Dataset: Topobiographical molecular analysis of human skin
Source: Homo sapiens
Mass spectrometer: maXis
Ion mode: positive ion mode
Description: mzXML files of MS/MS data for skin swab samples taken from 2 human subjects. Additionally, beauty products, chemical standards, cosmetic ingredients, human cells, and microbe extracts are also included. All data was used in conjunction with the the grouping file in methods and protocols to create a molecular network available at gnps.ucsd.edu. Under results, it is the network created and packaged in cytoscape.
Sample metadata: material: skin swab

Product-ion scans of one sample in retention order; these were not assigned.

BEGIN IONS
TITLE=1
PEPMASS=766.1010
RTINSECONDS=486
115.111 64
116.114 29
117.091 74
118.093 30
173.153 96
174.156 35
175.134 25
176.077 22
231.196 59
233.180 42
289.237 40
291.216 25
371.243 23
577.367 25
754.010 25
757.079 40
761.037 23
762.032 153
762.535 341
763.039 239
763.533 170
764.040 117
764.405 33
764.516 791
766.090 999
END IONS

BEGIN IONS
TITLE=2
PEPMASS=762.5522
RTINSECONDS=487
115.111 391
116.113 113
117.091 198
159.142 87
173.153 679
174.155 247
231.196 662
232.200 148
233.175 257
251.161 398
252.158 92
269.721 90
270.223 125
280.185 153
289.237 238
290.238 101
291.213 87
298.736 113
309.203 160
312.758 92
338.733 104
347.281 146
365.144 97
367.258 130
405.319 139
426.291 106
443.279 106
580.459 106
753.525 90
754.028 108
757.578 125
758.050 104
758.531 342
759.041 99
759.546 153
762.543 999
END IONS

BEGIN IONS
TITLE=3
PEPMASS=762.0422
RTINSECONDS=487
115.113 96
117.091 41
173.152 93
174.155 34
175.132 29
231.192 33
336.275 21
425.300 25
503.305 23
561.341 28
757.099 26
757.531 89
757.901 22
758.035 444
758.531 224
759.037 132
759.526 35
759.583 41
762.038 999
END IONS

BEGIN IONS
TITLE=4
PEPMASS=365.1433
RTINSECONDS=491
141.118 358
243.102 999
END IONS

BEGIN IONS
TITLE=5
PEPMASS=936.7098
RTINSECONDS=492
102.060 67
109.101 63
123.115 80
124.111 70
125.094 93
242.054 80
254.279 127
255.283 67
266.284 416
267.287 123
284.293 433
285.295 57
310.303 110
312.317 127
322.314 70
366.086 63
386.396 53
575.847 70
576.567 137
594.577 316
595.596 103
596.589 87
612.591 999
613.597 536
614.600 196
742.515 63
756.525 133
757.034 57
757.533 127
764.531 67
775.647 113
796.652 63
799.011 63
914.411 70
919.438 93
936.701 140
END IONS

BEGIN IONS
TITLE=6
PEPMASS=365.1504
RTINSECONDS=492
236.237 999
243.097 869
END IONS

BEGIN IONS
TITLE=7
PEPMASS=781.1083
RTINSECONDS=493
115.113 671
117.093 500
135.095 375
173.156 999
184.073 453
185.156 359
189.146 421
215.161 343
231.155 359
233.176 312
388.274 343
422.373 328
445.309 390
484.813 328
505.345 484
702.370 390
715.429 343
720.565 328
735.542 359
743.053 609
743.525 375
744.056 328
753.286 343
753.538 593
754.021 515
757.026 687
757.083 343
766.525 468
772.092 437
773.058 359
773.559 343
773.699 328
777.365 328
778.061 468
779.563 796
779.607 375
END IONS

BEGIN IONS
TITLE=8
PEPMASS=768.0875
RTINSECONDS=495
115.108 34
117.091 57
173.153 75
175.132 30
231.197 43
233.173 28
743.071 23
757.569 22
764.514 290
765.018 306
765.517 231
765.591 999
766.022 80
766.092 888
766.420 28
766.524 36
END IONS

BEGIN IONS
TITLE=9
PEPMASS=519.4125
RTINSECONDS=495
115.107 166
117.092 354
173.154 538
191.018 125
206.136 161
214.155 193
231.194 309
233.174 260
234.179 166
243.174 188
269.716 202
270.217 188
272.196 197
273.204 125
299.241 170
301.216 184
327.753 157
339.242 130
369.258 157
429.281 130
430.288 139
481.881 125
510.893 999
511.394 905
511.889 255
512.394 152
513.374 820
513.878 470
514.370 134
514.385 130
514.678 184
516.003 184
516.331 166
516.669 336
516.992 166
519.405 838
END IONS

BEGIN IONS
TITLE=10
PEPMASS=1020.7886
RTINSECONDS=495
98.921 36
115.112 91
173.152 45
174.155 21
231.195 63
232.202 29
249.205 28
271.960 27
275.219 27
289.230 91
338.884 27
346.791 28
347.283 56
405.332 29
488.929 35
523.388 27
541.390 18
597.433 27
716.521 28
747.503 31
749.399 28
756.023 28
756.522 35
757.013 32
759.071 39
787.041 35
837.487 29
890.657 32
958.659 25
992.966 27
1003.746 18
1005.747 32
1016.573 32
1020.779 999
END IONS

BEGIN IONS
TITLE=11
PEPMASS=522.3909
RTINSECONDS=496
115.112 486
117.092 230
173.153 570
174.158 137
185.132 223
214.157 217
231.193 333
233.176 330
269.721 137
270.218 127
272.196 160
272.695 120
289.238 227
298.738 140
301.222 227
347.282 117
371.240 147
405.321 110
445.313 113
482.368 110
505.338 110
510.890 999
511.395 883
511.892 260
512.401 183
513.374 856
513.869 676
514.368 170
519.405 526
519.907 403
520.407 367
END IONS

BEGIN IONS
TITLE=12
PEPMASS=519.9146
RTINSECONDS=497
115.111 247
117.090 247
173.153 474
175.131 149
193.145 119
231.194 209
243.174 270
269.718 174
270.223 111
272.194 88
272.700 103
289.233 177
291.221 93
298.741 93
328.772 116
330.228 111
347.279 88
369.258 93
424.320 98
505.332 93
510.892 999
511.393 805
511.892 232
512.402 139
512.893 88
513.371 633
513.870 469
514.375 189
517.010 116
519.907 726
END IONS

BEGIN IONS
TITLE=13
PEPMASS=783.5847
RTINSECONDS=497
99.086 60
115.114 173
116.954 58
117.092 95
173.154 171
184.075 80
193.148 55
208.917 70
231.199 98
233.178 58
261.103 58
262.261 70
330.250 55
343.326 58
430.279 60
447.754 55
561.396 63
603.616 58
745.525 63
753.517 131
756.531 85
757.535 93
758.026 90
764.522 85
772.086 63
773.087 90
775.071 60
780.072 55
780.590 703
781.095 999
781.489 65
781.598 808
783.577 778
END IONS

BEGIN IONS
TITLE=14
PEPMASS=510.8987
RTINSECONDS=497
115.076 142
115.112 787
117.093 242
173.153 999
174.158 172
175.132 365
214.157 309
231.195 196
232.191 126
233.174 481
241.202 266
243.174 260
269.718 309
272.199 105
289.236 134
298.740 172
299.239 156
301.214 148
347.281 124
356.765 110
405.321 115
406.322 126
502.678 107
508.354 333
508.687 352
509.031 169
509.378 126
END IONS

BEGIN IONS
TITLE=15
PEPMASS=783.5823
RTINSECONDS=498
115.113 74
117.090 115
173.153 168
174.153 45
231.194 82
272.201 61
331.246 42
371.240 40
386.812 40
699.570 42
753.517 43
754.000 54
755.016 38
756.533 72
757.176 40
757.544 40
764.491 58
764.533 59
766.681 50
772.078 56
772.594 51
779.600 51
780.416 64
780.594 999
781.091 975
781.226 94
781.426 53
781.596 576
783.571 443
END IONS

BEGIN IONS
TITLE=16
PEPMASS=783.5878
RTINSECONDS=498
99.084 26
115.110 85
117.090 104
173.117 26
173.154 88
175.133 102
231.196 95
232.202 34
233.172 34
234.174 35
262.256 32
270.212 26
430.285 31
514.867 27
603.409 29
737.508 26
753.510 37
754.017 44
756.284 35
756.526 36
764.496 41
772.577 89
775.031 28
780.027 26
780.096 26
780.594 662
781.096 999
781.199 27
781.596 394
END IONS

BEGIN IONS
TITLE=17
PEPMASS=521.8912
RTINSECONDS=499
115.077 96
115.113 178
117.090 150
173.152 752
174.157 86
185.129 118
193.146 86
231.195 289
232.197 138
233.175 170
243.178 138
250.200 126
251.188 114
269.717 217
272.194 114
298.744 106
301.219 121
330.747 101
484.363 84
496.379 86
510.893 999
511.391 893
511.898 227
512.395 163
513.368 454
513.871 617
514.375 158
514.870 89
519.405 777
519.907 528
END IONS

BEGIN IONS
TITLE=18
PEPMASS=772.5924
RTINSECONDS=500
115.113 587
159.142 192
173.154 582
215.155 144
231.198 347
269.722 176
272.695 128
289.232 139
298.742 203
299.255 139
301.215 208
328.269 214
330.243 155
356.789 134
357.278 240
365.781 128
407.299 128
414.823 128
415.324 150
443.843 128
446.316 134
481.872 128
501.890 182
516.420 123
598.466 123
619.461 139
628.537 166
715.025 128
743.559 523
745.538 203
768.565 299
769.076 315
769.564 256
770.064 288
771.081 198
772.582 999
END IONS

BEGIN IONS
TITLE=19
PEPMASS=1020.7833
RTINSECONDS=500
115.118 45
117.091 41
173.155 112
175.126 32
189.146 37
193.148 41
231.197 78
233.173 37
283.165 37
289.234 34
323.128 36
340.929 39
407.289 32
564.542 36
697.492 29
756.526 32
757.050 34
757.537 34
849.091 36
1003.749 52
1004.760 23
1020.776 999
END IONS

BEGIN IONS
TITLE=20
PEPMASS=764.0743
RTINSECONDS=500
115.113 153
116.115 51
117.091 124
134.094 36
159.137 54
173.154 133
174.158 44
175.136 77
231.198 93
233.173 48
289.250 59
347.280 36
443.846 38
521.415 38
523.378 44
574.540 36
697.416 35
753.951 42
757.582 47
761.919 47
762.036 999
762.540 795
END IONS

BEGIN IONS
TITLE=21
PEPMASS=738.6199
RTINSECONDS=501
115.076 82
115.112 394
117.091 436
145.123 70
157.123 53
159.140 108
173.153 999
174.155 83
175.133 590
203.165 128
217.181 56
231.195 406
233.175 470
234.179 108
241.200 48
249.206 53
261.206 53
269.721 186
270.223 47
289.237 185
291.217 184
298.738 88
299.243 46
307.251 46
327.759 61
347.278 104
349.256 74
350.259 45
405.320 148
407.297 122
424.331 53
463.361 90
465.342 114
521.404 56
538.425 43
540.412 49
END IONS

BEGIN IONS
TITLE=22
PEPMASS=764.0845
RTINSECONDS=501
115.112 140
117.089 139
173.154 304
175.132 54
231.192 189
232.184 46
233.173 52
289.236 52
290.248 61
405.322 39
406.805 39
581.568 50
627.531 52
748.720 41
754.029 47
757.066 54
760.029 49
762.040 999
762.537 972
END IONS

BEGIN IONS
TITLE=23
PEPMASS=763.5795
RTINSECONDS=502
115.111 142
117.090 178
173.153 220
231.197 103
232.166 54
233.173 121
249.203 56
289.235 78
307.105 51
310.285 42
329.182 40
347.281 47
349.266 50
580.565 82
581.561 37
598.572 40
619.385 40
754.519 40
757.584 52
759.529 40
762.034 999
END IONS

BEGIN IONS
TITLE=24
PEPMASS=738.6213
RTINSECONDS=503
101.096 57
115.076 91
115.112 359
116.077 39
116.115 62
117.091 340
145.122 61
159.137 91
173.154 999
174.154 123
175.133 505
203.164 93
231.158 44
231.196 339
232.189 65
233.175 581
234.179 71
241.201 69
249.205 55
261.204 89
269.720 205
289.237 120
291.216 192
298.741 97
327.758 84
328.266 39
347.278 118
349.259 121
356.783 42
405.320 56
407.302 75
463.360 80
482.367 50
538.423 43
554.428 45
656.497 66
END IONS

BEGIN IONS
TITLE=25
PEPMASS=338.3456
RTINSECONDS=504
100.070 593
111.114 624
114.093 749
123.942 593
125.098 656
125.134 593
128.105 656
139.155 624
151.148 624
203.107 593
224.887 593
226.221 593
281.141 593
282.283 874
284.290 656
291.051 780
303.308 500
321.310 999
336.123 562
END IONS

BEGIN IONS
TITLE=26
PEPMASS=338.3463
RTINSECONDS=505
97.064 267
109.107 337
123.115 500
125.130 232
151.089 232
156.139 221
173.046 290
185.884 244
196.171 302
199.188 267
240.236 209
303.302 662
305.763 279
321.273 232
321.316 778
322.321 244
338.344 999
END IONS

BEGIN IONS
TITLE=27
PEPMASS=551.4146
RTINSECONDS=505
173.155 317
174.161 246
175.131 373
187.106 214
214.154 167
231.191 389
233.171 294
241.199 349
243.170 365
245.231 167
246.063 182
269.714 317
272.209 174
289.162 174
291.245 214
298.740 373
327.762 174
372.113 222
382.330 182
418.834 206
505.352 167
539.913 698
540.411 793
540.916 278
541.414 309
542.383 389
542.884 270
548.425 999
548.924 840
548.969 206
549.429 404
END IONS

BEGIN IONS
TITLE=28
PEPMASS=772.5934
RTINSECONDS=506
115.112 431
116.115 83
117.091 291
134.119 94
173.153 999
174.155 159
175.133 118
214.156 142
231.195 472
232.187 147
233.175 286
241.197 85
243.176 101
249.206 83
261.203 83
269.719 372
270.222 133
272.200 111
272.697 83
289.238 181
290.233 160
291.219 147
298.741 275
299.244 90
301.221 88
327.762 135
347.280 194
365.286 131
405.322 182
407.302 90
424.326 88
463.359 153
464.364 111
480.384 94
482.369 96
581.431 90
END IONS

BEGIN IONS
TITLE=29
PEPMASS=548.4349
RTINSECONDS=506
115.113 102
116.119 43
117.092 124
173.154 249
175.131 48
231.194 60
233.176 112
243.103 42
243.174 45
269.721 150
270.217 75
272.701 72
298.739 104
301.214 79
312.232 43
328.261 65
330.231 52
347.276 45
349.284 60
356.779 65
388.285 42
389.776 42
394.915 45
405.320 47
445.346 47
539.913 603
540.415 550
540.918 222
541.429 53
542.395 205
542.891 205
543.394 62
548.427 999
END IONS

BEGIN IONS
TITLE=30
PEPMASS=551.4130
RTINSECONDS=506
115.111 222
117.093 121
173.154 219
231.200 118
233.173 121
243.175 97
269.721 114
270.218 94
272.192 87
298.743 101
330.745 94
424.832 141
463.363 121
519.478 81
539.912 467
540.415 780
540.923 249
541.418 101
542.385 410
542.891 377
543.397 215
543.899 121
544.391 101
548.428 467
548.930 605
549.426 269
551.407 999
END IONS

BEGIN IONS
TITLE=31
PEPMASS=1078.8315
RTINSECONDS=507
116.115 72
173.148 138
207.102 69
231.203 72
283.834 72
289.241 123
301.036 69
317.924 98
454.875 69
688.508 80
689.489 69
740.733 69
785.557 58
1025.396 72
1078.822 999
END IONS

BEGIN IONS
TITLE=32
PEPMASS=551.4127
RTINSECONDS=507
115.113 178
117.092 189
173.154 278
174.154 115
175.131 114
231.196 142
233.173 83
243.177 95
269.715 87
272.194 72
289.235 119
301.216 78
301.718 74
356.780 72
539.913 424
540.413 797
540.916 312
541.418 110
542.388 488
542.895 375
543.391 170
543.882 79
548.424 681
548.926 818
549.431 291
551.405 999
END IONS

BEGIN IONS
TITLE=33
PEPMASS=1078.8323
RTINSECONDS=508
115.112 79
173.156 79
231.194 52
261.113 35
286.827 35
289.241 28
309.137 39
347.275 29
429.331 35
445.757 39
463.377 37
479.997 35
578.071 39
698.250 39
785.556 35
796.522 39
800.218 55
861.948 37
1057.371 41
1061.799 44
1063.729 35
1078.817 999
END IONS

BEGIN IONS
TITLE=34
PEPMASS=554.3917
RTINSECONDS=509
115.112 61
173.154 176
174.159 47
214.158 140
233.180 44
243.177 82
272.197 73
301.712 58
417.297 45
427.792 53
429.274 48
486.343 48
506.343 47
542.385 303
542.891 209
543.391 125
543.887 98
544.395 47
546.925 72
550.906 524
551.408 999
551.473 50
551.906 591
552.417 199
554.388 655
END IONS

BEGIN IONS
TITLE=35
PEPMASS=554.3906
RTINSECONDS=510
115.112 71
117.090 101
173.154 170
174.157 77
214.155 184
231.194 132
243.177 100
249.205 65
272.701 80
289.239 57
290.248 59
301.220 79
301.719 90
372.239 61
456.336 54
486.344 61
542.392 167
542.893 362
543.396 176
543.903 69
544.396 59
550.906 624
551.404 999
551.910 593
552.407 209
554.385 651
END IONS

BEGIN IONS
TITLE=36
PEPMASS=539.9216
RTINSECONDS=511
115.111 304
117.092 175
173.154 999
174.158 129
175.132 136
214.154 167
231.194 481
233.175 193
243.180 106
264.270 136
269.718 183
270.227 224
272.197 327
272.698 98
289.238 252
291.214 126
298.741 103
299.243 93
301.218 152
328.265 90
347.279 106
348.284 106
356.783 136
405.320 88
429.289 108
446.312 85
463.360 82
480.385 72
482.374 106
487.314 95
520.502 98
END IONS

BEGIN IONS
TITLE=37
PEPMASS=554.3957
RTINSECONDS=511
116.111 96
139.075 83
173.158 159
185.135 169
212.098 83
214.156 116
231.199 152
232.196 89
243.174 242
244.177 99
272.193 79
389.262 83
513.343 89
542.388 311
542.891 374
543.392 278
543.897 96
547.330 83
550.904 814
551.405 999
551.906 764
551.974 89
552.407 278
552.814 86
END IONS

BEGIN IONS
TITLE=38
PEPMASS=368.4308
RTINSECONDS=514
107.968 74
158.092 74
216.920 78
244.090 74
283.828 78
326.026 82
366.142 338
368.427 999
END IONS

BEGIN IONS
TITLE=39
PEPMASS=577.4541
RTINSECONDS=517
107.968 49
115.111 76
117.091 74
173.157 84
214.160 55
231.193 189
232.205 84
233.172 103
237.111 45
243.944 51
269.729 78
272.203 53
289.246 45
291.205 43
298.742 80
301.229 45
327.758 45
390.266 47
414.818 55
415.314 43
443.846 47
445.317 68
463.339 43
468.907 47
472.850 45
494.793 41
561.508 62
568.934 711
569.385 43
569.434 321
569.938 119
571.414 90
571.905 49
577.448 999
END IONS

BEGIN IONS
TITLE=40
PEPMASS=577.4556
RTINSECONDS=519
115.112 53
117.093 82
173.153 107
231.196 42
233.174 51
243.177 40
249.208 40
250.202 31
269.724 50
270.224 49
289.242 29
291.215 58
298.745 86
299.246 48
301.215 43
308.247 29
327.759 30
405.326 28
560.450 31
568.933 446
569.436 212
569.938 87
570.442 35
571.412 131
571.917 76
577.448 999
END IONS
